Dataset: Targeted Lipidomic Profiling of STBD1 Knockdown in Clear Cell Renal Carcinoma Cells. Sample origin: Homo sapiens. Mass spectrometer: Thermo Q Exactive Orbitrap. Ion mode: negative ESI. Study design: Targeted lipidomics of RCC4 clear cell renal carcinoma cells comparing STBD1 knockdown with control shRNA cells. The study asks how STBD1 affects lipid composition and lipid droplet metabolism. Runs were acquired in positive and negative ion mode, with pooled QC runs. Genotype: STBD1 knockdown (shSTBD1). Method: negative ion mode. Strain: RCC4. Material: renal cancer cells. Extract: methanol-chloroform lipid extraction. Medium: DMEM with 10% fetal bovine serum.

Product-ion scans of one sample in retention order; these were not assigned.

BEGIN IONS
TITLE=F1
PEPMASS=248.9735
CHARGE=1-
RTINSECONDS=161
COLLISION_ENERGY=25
112.9844 1
248.9732 100
END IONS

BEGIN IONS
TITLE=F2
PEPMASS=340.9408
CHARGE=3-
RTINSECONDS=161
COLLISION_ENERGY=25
75.1697 13
92.4944 13
97.4798 19
100.9319 21
115.9188 36
148.5098 11
158.9744 80
222.8402 100
297.2439 42
393.9742 12
434.6670 13
574.2422 16
END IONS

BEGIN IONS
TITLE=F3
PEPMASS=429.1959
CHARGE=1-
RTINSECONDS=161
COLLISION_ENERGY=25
77.9599 30
99.9236 45
115.0572 28
115.9193 70
116.9272 70
172.9541 100
261.1797 33
END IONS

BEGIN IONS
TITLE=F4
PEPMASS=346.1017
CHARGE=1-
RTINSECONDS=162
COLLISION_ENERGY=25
88.0128 25
95.8848 28
99.9184 26
265.7654 36
334.3413 27
346.1016 100
END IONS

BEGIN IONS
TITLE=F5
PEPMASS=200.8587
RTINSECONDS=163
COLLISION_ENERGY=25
75.0069 4
97.0278 5
99.9244 19
115.9195 3
139.1123 13
157.1232 3
183.1028 7
200.8589 100
END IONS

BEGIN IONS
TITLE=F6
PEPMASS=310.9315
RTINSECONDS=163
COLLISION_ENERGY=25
146.9602 5
174.9554 100
END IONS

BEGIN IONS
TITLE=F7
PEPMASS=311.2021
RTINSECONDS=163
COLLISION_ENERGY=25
147.8208 7
174.9553 100
246.1836 8
END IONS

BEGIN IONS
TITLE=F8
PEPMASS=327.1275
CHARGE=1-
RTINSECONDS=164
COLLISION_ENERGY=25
99.9243 14
115.9196 10
116.9273 42
150.0845 5
193.0634 6
198.0212 6
327.1266 100
END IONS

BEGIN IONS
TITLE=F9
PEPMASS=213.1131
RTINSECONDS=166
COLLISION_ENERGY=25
105.1364 20
118.9232 100
169.1221 42
197.9905 26
207.0397 22
213.1137 47
END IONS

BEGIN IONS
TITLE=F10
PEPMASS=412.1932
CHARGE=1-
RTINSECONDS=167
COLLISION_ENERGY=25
90.8391 10
97.4767 44
99.9241 16
106.6826 11
155.9510 38
171.4000 15
328.6349 12
412.1936 100
END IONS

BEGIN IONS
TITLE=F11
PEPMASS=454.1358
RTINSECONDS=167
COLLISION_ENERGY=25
125.8722 22
160.1255 18
166.9202 18
294.1679 15
299.6964 15
319.1495 14
381.1066 100
442.5290 17
END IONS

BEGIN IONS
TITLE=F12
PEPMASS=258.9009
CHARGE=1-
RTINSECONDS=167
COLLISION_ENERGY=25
99.9239 14
115.1366 7
146.9381 15
200.8583 100
212.9487 7
233.9991 7
END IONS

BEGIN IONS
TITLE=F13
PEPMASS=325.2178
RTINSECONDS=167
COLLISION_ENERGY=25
174.9547 14
261.9293 12
325.2174 100
END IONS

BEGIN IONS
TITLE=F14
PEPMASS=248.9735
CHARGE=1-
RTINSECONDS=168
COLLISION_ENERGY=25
112.9843 1
248.9731 100
END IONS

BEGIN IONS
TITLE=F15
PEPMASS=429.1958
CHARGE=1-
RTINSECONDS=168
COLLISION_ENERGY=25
100.9322 32
115.9195 100
116.9272 13
172.9535 11
280.8034 6
429.1957 12
END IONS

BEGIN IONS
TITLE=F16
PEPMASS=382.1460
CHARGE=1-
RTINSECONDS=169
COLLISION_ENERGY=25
101.0395 27
115.9195 32
116.9274 53
262.9451 26
356.1662 100
END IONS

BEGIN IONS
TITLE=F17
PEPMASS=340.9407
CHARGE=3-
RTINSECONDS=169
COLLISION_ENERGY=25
75.0069 19
87.2181 17
97.4777 39
100.9319 18
115.9192 32
158.9750 83
184.9297 17
222.8401 100
268.3155 17
297.2441 45
477.9503 16
END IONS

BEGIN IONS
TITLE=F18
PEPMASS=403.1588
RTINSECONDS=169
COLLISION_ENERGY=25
99.9238 100
115.9193 61
116.9275 29
134.9733 29
403.1588 71
END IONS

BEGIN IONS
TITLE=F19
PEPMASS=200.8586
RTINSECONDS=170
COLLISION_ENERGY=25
75.0069 7
97.0275 6
99.9245 24
139.1120 13
156.0423 3
156.8968 4
171.8979 3
183.1021 5
200.8591 100
END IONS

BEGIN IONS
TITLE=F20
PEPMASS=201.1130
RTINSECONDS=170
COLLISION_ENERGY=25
75.0069 6
97.0275 10
99.9247 35
139.0754 6
139.1118 27
183.0661 7
183.1022 10
201.1129 100
END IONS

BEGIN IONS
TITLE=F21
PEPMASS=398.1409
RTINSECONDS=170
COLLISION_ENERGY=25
99.9236 100
115.9191 62
152.9619 43
166.0141 39
216.8422 43
232.1128 41
END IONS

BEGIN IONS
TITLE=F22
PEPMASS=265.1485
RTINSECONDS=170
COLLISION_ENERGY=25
96.9579 13
157.8970 13
220.8210 12
265.1477 100
END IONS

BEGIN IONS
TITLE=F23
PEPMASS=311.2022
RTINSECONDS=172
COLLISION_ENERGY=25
92.8989 8
95.9394 7
174.9553 100
290.7299 8
311.1976 49
END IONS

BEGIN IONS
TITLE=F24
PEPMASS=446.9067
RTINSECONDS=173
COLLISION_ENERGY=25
84.2189 11
133.6900 11
174.9549 100
242.9430 42
260.2655 11
END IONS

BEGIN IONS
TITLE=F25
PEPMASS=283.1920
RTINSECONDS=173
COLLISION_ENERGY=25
108.1335 42
109.9331 51
120.8955 44
196.9071 52
283.1943 100
END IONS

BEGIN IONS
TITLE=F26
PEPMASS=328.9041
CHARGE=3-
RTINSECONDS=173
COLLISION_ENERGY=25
91.1501 28
94.5006 25
97.4758 32
114.0567 27
127.1999 23
133.8410 27
146.9221 100
156.6740 28
162.2513 29
171.4810 30
192.9286 75
274.3918 27
END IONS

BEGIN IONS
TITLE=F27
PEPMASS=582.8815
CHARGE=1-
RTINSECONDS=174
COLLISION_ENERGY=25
125.0914 53
242.9435 100
268.2351 64
338.0466 58
393.3062 61
442.1992 62
END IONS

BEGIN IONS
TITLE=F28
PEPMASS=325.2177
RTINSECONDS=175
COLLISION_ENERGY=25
144.8126 15
174.9549 16
279.8555 13
325.2166 100
END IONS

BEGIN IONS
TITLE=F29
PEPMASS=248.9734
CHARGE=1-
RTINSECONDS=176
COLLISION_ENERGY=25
112.9844 1
248.9732 100
END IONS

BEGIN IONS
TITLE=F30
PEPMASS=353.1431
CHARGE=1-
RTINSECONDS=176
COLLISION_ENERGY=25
88.0301 10
96.1235 8
99.9238 11
116.9270 24
353.1431 100
END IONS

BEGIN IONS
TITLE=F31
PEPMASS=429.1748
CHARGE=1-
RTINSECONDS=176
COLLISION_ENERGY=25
79.0277 22
99.9240 100
100.9321 29
115.9192 92
116.9271 46
268.2451 28
429.1745 61
END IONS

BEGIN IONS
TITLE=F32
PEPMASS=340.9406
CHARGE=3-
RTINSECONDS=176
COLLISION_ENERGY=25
75.0067 24
97.4755 18
115.9194 31
154.7636 19
158.9748 60
213.6995 15
222.8406 100
297.2434 59
346.5203 17
466.9435 22
513.7980 19
532.9693 18
679.6091 17
END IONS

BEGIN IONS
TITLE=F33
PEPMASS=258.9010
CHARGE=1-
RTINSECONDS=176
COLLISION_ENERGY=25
97.4782 20
99.9240 20
200.8584 100
END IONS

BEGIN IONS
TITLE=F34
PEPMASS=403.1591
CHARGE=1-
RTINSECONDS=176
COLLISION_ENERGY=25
85.0564 58
86.4105 65
91.5325 57
91.6975 63
97.4795 100
136.5278 64
141.4172 59
END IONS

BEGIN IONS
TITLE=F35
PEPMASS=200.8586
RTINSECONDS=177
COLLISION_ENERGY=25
76.9636 4
97.0275 5
99.9245 19
135.9437 4
139.0755 4
139.1117 18
157.0863 4
172.8855 4
183.1020 6
200.8590 100
END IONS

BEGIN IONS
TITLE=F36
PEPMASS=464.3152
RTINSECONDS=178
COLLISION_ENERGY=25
78.9573 4
80.0334 4
100.0129 3
140.0101 8
196.0378 23
267.2699 5
291.8963 4
397.0857 5
464.3145 100
END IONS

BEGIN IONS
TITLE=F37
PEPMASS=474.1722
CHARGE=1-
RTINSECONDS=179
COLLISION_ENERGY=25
97.4759 100
97.4815 75
98.5895 54
99.9236 77
106.2639 57
122.6249 58
195.4253 51
219.2543 58
230.8209 53
END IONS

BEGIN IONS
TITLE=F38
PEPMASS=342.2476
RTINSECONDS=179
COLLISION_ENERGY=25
88.8687 67
89.0820 78
94.0377 83
94.8710 62
106.8829 67
115.9187 100
147.0236 89
191.2166 88
311.0347 74
END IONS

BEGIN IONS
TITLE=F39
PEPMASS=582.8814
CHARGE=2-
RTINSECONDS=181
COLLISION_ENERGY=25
97.4772 100
99.5886 30
110.9173 31
123.9541 29
242.9439 48
255.8561 36
390.2017 35
468.3228 41
689.2618 38
END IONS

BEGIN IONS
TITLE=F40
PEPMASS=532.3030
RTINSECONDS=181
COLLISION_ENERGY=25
185.1838 8
204.9975 9
248.9490 9
296.0269 10
323.7989 10
376.3035 12
449.3460 11
464.3155 100
481.1889 11
508.6824 10
END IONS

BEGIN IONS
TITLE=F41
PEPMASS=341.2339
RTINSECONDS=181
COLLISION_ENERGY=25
100.9315 23
115.9191 59
150.8695 21
158.9745 60
222.8408 100
232.2371 19
297.2431 97
END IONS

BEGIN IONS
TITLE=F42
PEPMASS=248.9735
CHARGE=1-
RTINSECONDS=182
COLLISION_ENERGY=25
112.9843 1
248.9732 100
END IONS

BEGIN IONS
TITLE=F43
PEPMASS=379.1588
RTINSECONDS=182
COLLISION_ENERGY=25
91.0790 4
99.9247 29
100.9315 7
103.9011 5
115.9193 10
116.9274 49
169.8078 5
174.9554 83
242.9426 17
364.8777 6
379.1585 100
END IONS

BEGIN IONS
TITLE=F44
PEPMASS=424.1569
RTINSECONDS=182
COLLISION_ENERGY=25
76.0233 68
99.9242 100
115.9200 85
154.8417 74
379.1574 97
END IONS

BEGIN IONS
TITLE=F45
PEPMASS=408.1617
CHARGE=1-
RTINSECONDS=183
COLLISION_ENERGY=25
95.1178 26
97.4742 42
97.4798 100
114.9297 27
163.2824 30
END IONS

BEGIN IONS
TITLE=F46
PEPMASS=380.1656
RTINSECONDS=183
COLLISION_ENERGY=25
99.9245 100
100.9236 13
115.9196 11
116.9272 18
145.9128 10
380.1602 76
END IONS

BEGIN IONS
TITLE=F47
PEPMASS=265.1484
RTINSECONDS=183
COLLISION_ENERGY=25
86.0490 14
219.8439 14
265.1476 100
END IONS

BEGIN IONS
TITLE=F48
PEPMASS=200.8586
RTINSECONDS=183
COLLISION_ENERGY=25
75.0071 3
78.9759 3
99.9245 19
139.1120 18
156.8947 3
157.0868 3
157.1225 4
183.1015 6
200.8589 100
END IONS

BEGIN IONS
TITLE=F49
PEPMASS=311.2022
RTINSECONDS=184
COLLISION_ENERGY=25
81.9805 6
146.9609 10
171.9198 5
174.9555 100
201.7755 6
END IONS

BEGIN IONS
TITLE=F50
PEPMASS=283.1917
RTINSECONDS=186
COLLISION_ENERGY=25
77.0154 48
203.9192 40
283.1936 100
END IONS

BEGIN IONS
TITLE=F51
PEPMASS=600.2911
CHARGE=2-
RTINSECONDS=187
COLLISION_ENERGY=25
75.4465 41
95.8345 51
97.4764 71
124.9522 39
165.3996 40
257.4131 41
398.0751 41
456.1123 43
580.5839 74
580.6761 100
703.1946 37
END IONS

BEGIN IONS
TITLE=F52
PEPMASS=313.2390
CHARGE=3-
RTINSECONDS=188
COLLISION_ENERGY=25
75.0066 100
79.5758 27
96.9619 23
97.4742 42
97.4800 91
129.9887 26
159.0200 25
246.8160 25
313.2389 97
351.2209 31
591.5407 32
END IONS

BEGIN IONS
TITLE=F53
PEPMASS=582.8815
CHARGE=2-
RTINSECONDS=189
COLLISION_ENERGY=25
97.4805 47
105.5207 37
106.1645 33
107.5938 28
174.9553 100
229.6794 38
242.9443 98
308.5773 30
568.8490 39
904.0312 41
END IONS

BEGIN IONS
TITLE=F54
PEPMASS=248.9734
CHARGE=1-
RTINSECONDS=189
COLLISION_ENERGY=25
112.9843 1
248.9732 100
END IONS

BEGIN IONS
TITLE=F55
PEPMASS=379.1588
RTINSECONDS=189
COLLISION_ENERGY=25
77.0007 5
99.9244 11
115.9199 5
116.9274 13
174.9555 100
242.9439 12
339.0171 5
365.6751 6
379.1578 47
END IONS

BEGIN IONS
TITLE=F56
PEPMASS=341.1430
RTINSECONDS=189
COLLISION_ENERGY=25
75.0069 7
87.9329 7
99.9243 8
115.9195 17
116.9273 30
158.9746 14
222.8401 33
297.2431 33
341.1427 100
END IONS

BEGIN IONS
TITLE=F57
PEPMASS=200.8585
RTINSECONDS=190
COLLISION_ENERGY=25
99.9241 15
105.0127 4
115.9195 5
139.1117 25
157.0866 6
157.2032 5
180.8733 5
183.1024 12
200.8590 100
END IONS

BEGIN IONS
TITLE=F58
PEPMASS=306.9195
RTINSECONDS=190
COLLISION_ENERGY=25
102.9551 100
112.9844 20
160.9695 21
END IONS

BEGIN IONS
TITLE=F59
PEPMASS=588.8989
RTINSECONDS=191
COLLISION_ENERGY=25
77.5355 58
97.4767 100
212.0703 79
248.9603 98
344.4768 74
464.5631 79
END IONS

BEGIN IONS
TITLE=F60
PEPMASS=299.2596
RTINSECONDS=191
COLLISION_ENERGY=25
130.0693 18
156.1386 24
262.9588 26
299.2570 100
END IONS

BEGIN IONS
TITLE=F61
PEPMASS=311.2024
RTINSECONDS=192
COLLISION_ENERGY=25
146.9603 9
174.9557 100
188.8260 8
END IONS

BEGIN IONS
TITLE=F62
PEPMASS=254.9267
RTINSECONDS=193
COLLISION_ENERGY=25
186.9403 100
228.1861 9
END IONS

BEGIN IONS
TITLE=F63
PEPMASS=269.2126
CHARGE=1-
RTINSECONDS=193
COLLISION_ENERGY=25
92.1280 9
185.2221 8
236.0308 11
269.2120 100
END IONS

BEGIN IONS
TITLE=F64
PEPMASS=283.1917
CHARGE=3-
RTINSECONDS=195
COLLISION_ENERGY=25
93.5595 22
97.4785 32
283.1922 71
370.8645 20
580.5951 100
653.4913 21
END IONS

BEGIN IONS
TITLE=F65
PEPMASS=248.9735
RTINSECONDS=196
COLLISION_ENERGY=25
112.9844 1
248.9732 100
END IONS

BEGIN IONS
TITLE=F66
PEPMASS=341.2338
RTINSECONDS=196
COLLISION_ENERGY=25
99.9240 27
115.9193 72
116.9271 80
158.9748 45
177.1254 21
222.8414 69
232.2070 17
242.7907 18
244.8824 18
297.2434 100
END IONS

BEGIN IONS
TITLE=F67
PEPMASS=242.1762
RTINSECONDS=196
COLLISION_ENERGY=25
170.9702 15
174.9557 100
208.2535 13
225.1496 20
242.1763 81
END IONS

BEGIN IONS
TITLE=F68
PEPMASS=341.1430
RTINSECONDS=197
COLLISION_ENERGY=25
75.0070 16
85.8692 13
115.9194 31
116.9270 40
155.9553 14
158.9752 36
164.8771 13
222.8411 56
297.2424 73
341.1429 100
END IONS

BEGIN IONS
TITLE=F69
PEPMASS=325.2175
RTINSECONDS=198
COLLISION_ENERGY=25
77.2874 14
97.4795 19
125.3094 16
149.7346 13
156.4420 13
280.1833 14
320.0351 15
325.2166 100
END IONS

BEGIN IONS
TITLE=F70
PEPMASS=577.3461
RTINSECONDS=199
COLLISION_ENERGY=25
228.9007 22
275.9445 21
277.1232 100
304.9130 30
369.0446 22
373.1860 22
387.8737 22
END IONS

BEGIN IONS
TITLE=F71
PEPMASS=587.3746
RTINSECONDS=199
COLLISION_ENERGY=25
91.1576 33
97.4756 100
210.2948 30
371.7278 30
END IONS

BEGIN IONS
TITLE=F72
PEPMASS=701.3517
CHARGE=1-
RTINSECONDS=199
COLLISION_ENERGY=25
115.9192 70
128.0143 16
158.9753 100
199.8442 15
335.1254 16
END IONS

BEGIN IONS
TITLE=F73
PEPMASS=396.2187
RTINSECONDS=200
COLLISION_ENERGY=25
87.0396 11
191.9471 14
281.8547 9
396.2187 100
END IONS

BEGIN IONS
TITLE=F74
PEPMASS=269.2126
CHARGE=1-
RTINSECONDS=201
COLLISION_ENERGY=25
76.4318 8
97.4790 28
98.2022 9
118.4343 9
155.2104 8
177.2348 7
201.2982 8
210.1241 8
269.2119 100
END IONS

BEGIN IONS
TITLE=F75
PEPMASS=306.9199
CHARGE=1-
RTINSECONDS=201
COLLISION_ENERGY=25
97.4760 22
102.9555 100
END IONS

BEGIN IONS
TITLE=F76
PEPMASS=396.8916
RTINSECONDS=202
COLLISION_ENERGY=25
90.9319 37
146.9224 100
191.0184 25
192.9288 78
END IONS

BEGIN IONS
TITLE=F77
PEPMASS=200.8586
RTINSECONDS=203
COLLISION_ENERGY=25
75.0068 9
75.0664 6
99.9241 18
115.9194 7
139.1118 23
157.0862 10
183.1022 11
200.8591 100
END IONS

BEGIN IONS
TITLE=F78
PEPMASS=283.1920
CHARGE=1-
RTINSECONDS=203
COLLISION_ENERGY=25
107.0496 35
152.0461 32
283.1916 100
END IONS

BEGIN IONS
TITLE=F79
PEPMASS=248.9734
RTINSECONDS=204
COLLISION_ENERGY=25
112.9843 1
248.9731 100
END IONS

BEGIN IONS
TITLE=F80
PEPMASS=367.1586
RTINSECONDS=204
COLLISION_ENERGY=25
116.9270 31
191.8625 26
367.1572 100
END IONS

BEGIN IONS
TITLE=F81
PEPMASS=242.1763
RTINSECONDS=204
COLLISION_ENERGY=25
78.9574 14
146.9601 23
174.9553 100
242.1750 77
END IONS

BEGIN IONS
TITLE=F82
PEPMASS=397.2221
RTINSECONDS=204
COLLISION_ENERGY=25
90.9318 11
94.0945 9
146.9226 30
192.9285 23
198.0815 8
274.0424 8
397.2226 100
END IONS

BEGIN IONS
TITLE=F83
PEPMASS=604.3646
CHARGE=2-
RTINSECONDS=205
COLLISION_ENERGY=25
79.1024 24
97.4793 31
112.1191 25
126.7761 26
134.7888 25
281.0493 25
380.9215 24
452.2270 27
580.5617 100
580.6476 34
1141.3837 28
END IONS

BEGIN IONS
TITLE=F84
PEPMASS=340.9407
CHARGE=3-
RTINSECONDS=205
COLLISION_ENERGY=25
97.4788 20
98.3246 16
100.9315 21
115.9199 27
158.9747 40
182.2634 19
191.5117 18
193.7444 16
222.8408 100
297.2433 48
308.8303 16
412.7939 20
758.5761 19
858.8939 18
END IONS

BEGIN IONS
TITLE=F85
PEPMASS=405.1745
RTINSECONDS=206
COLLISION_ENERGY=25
75.0248 25
99.9237 30
323.0260 30
405.1750 100
END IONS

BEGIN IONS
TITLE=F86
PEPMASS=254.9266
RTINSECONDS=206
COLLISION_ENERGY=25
186.9398 100
END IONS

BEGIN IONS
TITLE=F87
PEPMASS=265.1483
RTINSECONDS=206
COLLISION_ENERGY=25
195.0131 13
219.8456 18
265.1476 100
END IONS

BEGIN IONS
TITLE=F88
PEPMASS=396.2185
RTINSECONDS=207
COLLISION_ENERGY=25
169.8811 1
396.2180 100
END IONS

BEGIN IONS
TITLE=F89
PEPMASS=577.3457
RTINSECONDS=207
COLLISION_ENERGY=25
89.6604 25
97.4779 100
109.2056 23
125.2389 23
183.0315 25
498.2156 25
END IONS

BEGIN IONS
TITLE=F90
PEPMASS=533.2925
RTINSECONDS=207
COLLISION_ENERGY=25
90.0905 9
103.9592 10
203.8977 10
422.9002 10
465.3051 100
END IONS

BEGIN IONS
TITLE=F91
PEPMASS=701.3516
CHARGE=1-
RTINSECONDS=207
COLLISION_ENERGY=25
97.4777 46
115.9194 33
121.3406 26
146.2914 23
158.9750 50
191.3769 22
580.5684 100
END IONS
